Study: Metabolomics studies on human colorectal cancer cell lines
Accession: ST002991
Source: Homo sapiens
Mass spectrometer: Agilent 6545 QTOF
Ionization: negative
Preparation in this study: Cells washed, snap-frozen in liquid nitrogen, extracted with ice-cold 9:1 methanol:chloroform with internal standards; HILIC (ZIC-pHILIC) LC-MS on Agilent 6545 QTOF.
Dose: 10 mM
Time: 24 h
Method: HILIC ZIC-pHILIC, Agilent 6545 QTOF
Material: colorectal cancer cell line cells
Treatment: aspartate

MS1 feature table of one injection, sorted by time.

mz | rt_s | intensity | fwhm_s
219.086 | 431 | 4.1e3 | 3
185.081 | 431 | 4.1e3 | 3
287.148 | 431 | 4.1e3 | 4
345.153 | 431 | 4.0e3 | 5
319.138 | 431 | 4.0e3 | 4
141.055 | 431 | 3.8e3 | 3
285.132 | 431 | 3.7e3 | 3
261.132 | 431 | 3.7e3 | 4
267.159 | 431 | 3.6e3 | 74
159.102 | 431 | 3.6e3 | 3
301.128 | 431 | 3.6e3 | 3
284.151 | 431 | 3.5e3 | 3
169.086 | 431 | 3.5e3 | 3
79.958 | 431 | 3.4e3 | 6
243.086 | 431 | 3.4e3 | 5
257.099 | 431 | 3.4e3 | 5
273.133 | 431 | 3.4e3 | 5
275.113 | 431 | 3.3e3 | 5
157.086 | 431 | 3.3e3 | 3
514.673 | 431 | 3.3e3 | 4
226.108 | 431 | 3.2e3 | 3
155.071 | 431 | 3.2e3 | 7
375.165 | 431 | 3.2e3 | 3
273.095 | 431 | 3.2e3 | 4
242.194 | 431 | 3.1e3 | 9
344.149 | 431 | 3.1e3 | 3
359.169 | 431 | 3.0e3 | 3
215.056 | 431 | 2.9e3 | 3
317.123 | 431 | 2.9e3 | 4
261.151 | 431 | 2.8e3 | 3
1002.318 | 431 | 2.8e3 | 5
296.081 | 431 | 2.7e3 | 4
269.138 | 431 | 2.7e3 | 3
255.122 | 431 | 2.7e3 | 4
159.065 | 431 | 2.6e3 | 5
175.061 | 431 | 2.5e3 | 3
243.159 | 432 | 1.2e4 | 4
189.076 | 432 | 1.2e4 | 5
394.161 | 432 | 1.2e4 | 4
129.055 | 432 | 1.1e4 | 4
203.092 | 432 | 1.1e4 | 4
495.235 | 432 | 1.1e4 | 5
303.165 | 432 | 1.0e4 | 4
124.992 | 432 | 9.5e3 | 3
200.129 | 432 | 8.6e3 | 4
229.107 | 432 | 7.6e3 | 4
243.179 | 432 | 7.0e3 | 3
216.123 | 432 | 6.8e3 | 3
189.093 | 432 | 6.5e3 | 4
243.123 | 432 | 5.8e3 | 5
201.076 | 432 | 5.7e3 | 4
293.114 | 432 | 5.7e3 | 5
344.208 | 432 | 5.6e3 | 4
158.082 | 432 | 5.4e3 | 3
129.070 | 432 | 5.3e3 | 4
233.104 | 432 | 5.3e3 | 5
125.005 | 432 | 5.3e3 | 3
260.150 | 432 | 4.3e3 | 5
330.191 | 432 | 4.3e3 | 3
183.067 | 432 | 4.2e3 | 4
188.093 | 432 | 4.2e3 | 4
259.117 | 432 | 4.2e3 | 5
331.139 | 432 | 4.1e3 | 4
217.126 | 432 | 3.9e3 | 4
216.142 | 432 | 3.8e3 | 3
323.112 | 432 | 3.5e3 | 4
89.024 | 432 | 3.5e3 | 4
337.128 | 432 | 3.4e3 | 3
161.081 | 432 | 3.4e3 | 3
113.060 | 432 | 3.4e3 | 6
246.135 | 432 | 3.4e3 | 3
258.170 | 432 | 3.4e3 | 3
565.262 | 432 | 3.3e3 | 6
1052.334 | 432 | 3.3e3 | 5
205.107 | 432 | 3.2e3 | 3
203.055 | 432 | 3.1e3 | 4
123.045 | 432 | 2.9e3 | 3
96.960 | 432 | 2.9e3 | 7
279.134 | 432 | 2.6e3 | 4
205.071 | 432 | 2.5e3 | 3
251.108 | 433 | 8.6e3 | 6
394.998 | 433 | 4.9e3 | 18
251.122 | 435 | 5.5e3 | 12
444.995 | 436 | 4.5e3 | 13
250.976 | 441 | 2.7e3 | 10
248.023 | 441 | 4.2e3 | 16
938.004 | 443 | 3.5e3 | 714
60.993 | 445 | 4.3e3 | 20
248.043 | 445 | 2.9e3 | 9
255.252 | 445 | 2.7e3 | 193
434.122 | 446 | 2.9e3 | 10
120.053 | 450 | 5.4e3 | 32
247.456 | 451 | 4.2e3 | 14
267.090 | 451 | 2.6e3 | 24
603.986 | 452 | 2.7e3 | 19
373.104 | 453 | 2.7e3 | 9
253.018 | 454 | 2.8e3 | 22
248.027 | 454 | 2.7e3 | 7
250.976 | 456 | 3.0e3 | 22
391.093 | 458 | 3.0e3 | 51
235.026 | 458 | 2.7e3 | 14
394.998 | 460 | 4.8e3 | 12
191.099 | 461 | 9.9e3 | 25
80.965 | 461 | 2.5e3 | 23
188.052 | 462 | 4.2e3 | 44
188.035 | 462 | 6.9e3 | 68
344.062 | 462 | 3.0e3 | 48
112.015 | 463 | 8.2e3 | 63
177.022 | 464 | 6.2e3 | 22
444.994 | 464 | 4.5e3 | 14
177.038 | 464 | 3.3e3 | 24
133.992 | 464 | 9.2e3 | 23
436.109 | 464 | 3.7e3 | 10
434.123 | 464 | 2.8e3 | 22
134.006 | 466 | 4.5e3 | 24
112.028 | 467 | 3.4e3 | 49
120.053 | 468 | 5.0e3 | 3
373.104 | 469 | 2.5e3 | 18
189.034 | 471 | 4.1e3 | 36
603.987 | 471 | 2.6e3 | 6
220.936 | 472 | 2.7e3 | 126
108.020 | 472 | 2.5e3 | 51
150.056 | 473 | 3.0e3 | 22
245.004 | 474 | 4.3e3 | 295
350.017 | 474 | 3.5e3 | 8
168.082 | 475 | 7.9e3 | 20
311.188 | 476 | 4.6e3 | 15
247.455 | 476 | 3.9e3 | 5
198.971 | 477 | 2.7e3 | 129
258.940 | 478 | 3.2e3 | 47
436.108 | 478 | 3.2e3 | 5
326.051 | 478 | 3.1e3 | 33
380.998 | 478 | 2.5e3 | 156
169.098 | 479 | 2.4e3 | 77
326.187 | 479 | 2.5e3 | 77
416.111 | 480 | 5.9e3 | 14
172.974 | 480 | 2.6e3 | 17
250.979 | 481 | 2.4e3 | 16
342.046 | 483 | 3.0e3 | 9
120.053 | 485 | 5.7e3 | 15
498.952 | 485 | 4.2e3 | 169
329.114 | 485 | 3.2e3 | 59
373.083 | 487 | 4.7e3 | 54
339.220 | 487 | 2.9e3 | 72
247.461 | 487 | 4.1e3 | 6
252.034 | 489 | 1.1e4 | 211
347.103 | 489 | 2.9e3 | 162
342.046 | 490 | 2.8e3 | 7
444.995 | 491 | 4.2e3 | 24
258.940 | 491 | 3.3e3 | 17
594.990 | 493 | 2.9e3 | 9
172.974 | 493 | 2.5e3 | 10
416.111 | 494 | 5.9e3 | 9
253.018 | 495 | 3.7e3 | 34
434.121 | 497 | 3.2e3 | 11
418.099 | 497 | 6.4e3 | 5
436.109 | 498 | 4.2e3 | 5
603.986 | 498 | 2.5e3 | 11
280.903 | 499 | 2.4e3 | 101
208.025 | 500 | 2.5e3 | 62
616.065 | 501 | 2.9e3 | 162
120.053 | 504 | 5.3e3 | 11
321.081 | 504 | 2.7e3 | 7
188.054 | 505 | 3.0e3 | 22
172.097 | 505 | 2.5e3 | 24
250.975 | 507 | 2.8e3 | 7
277.017 | 507 | 2.7e3 | 14
326.186 | 507 | 2.4e3 | 9
258.938 | 508 | 2.6e3 | 6
251.030 | 509 | 3.1e3 | 85
391.094 | 510 | 3.1e3 | 45
247.457 | 512 | 4.1e3 | 16
594.990 | 512 | 2.8e3 | 9
250.980 | 512 | 2.5e3 | 9
418.099 | 512 | 6.9e3 | 7
247.453 | 512 | 4.0e3 | 5
560.900 | 514 | 1.1e4 | 7
471.966 | 514 | 3.6e3 | 14
599.155 | 514 | 3.1e3 | 225
189.034 | 516 | 3.7e3 | 34
494.993 | 517 | 4.8e3 | 7
373.104 | 520 | 2.8e3 | 27
258.940 | 520 | 2.7e3 | 16
634.074 | 521 | 2.8e3 | 281
111.018 | 521 | 2.7e3 | 24
436.110 | 522 | 4.1e3 | 12
250.976 | 522 | 2.7e3 | 12
120.053 | 523 | 5.5e3 | 8
188.061 | 523 | 3.9e3 | 9
594.990 | 523 | 2.7e3 | 5
342.025 | 524 | 4.8e3 | 188
258.938 | 524 | 2.7e3 | 7
154.037 | 524 | 2.7e3 | 148
253.017 | 525 | 3.3e3 | 43
188.061 | 526 | 3.6e3 | 12
400.078 | 526 | 3.3e3 | 24
434.122 | 526 | 3.1e3 | 8
339.220 | 526 | 2.9e3 | 115
297.152 | 527 | 4.6e3 | 184
172.975 | 527 | 2.6e3 | 27
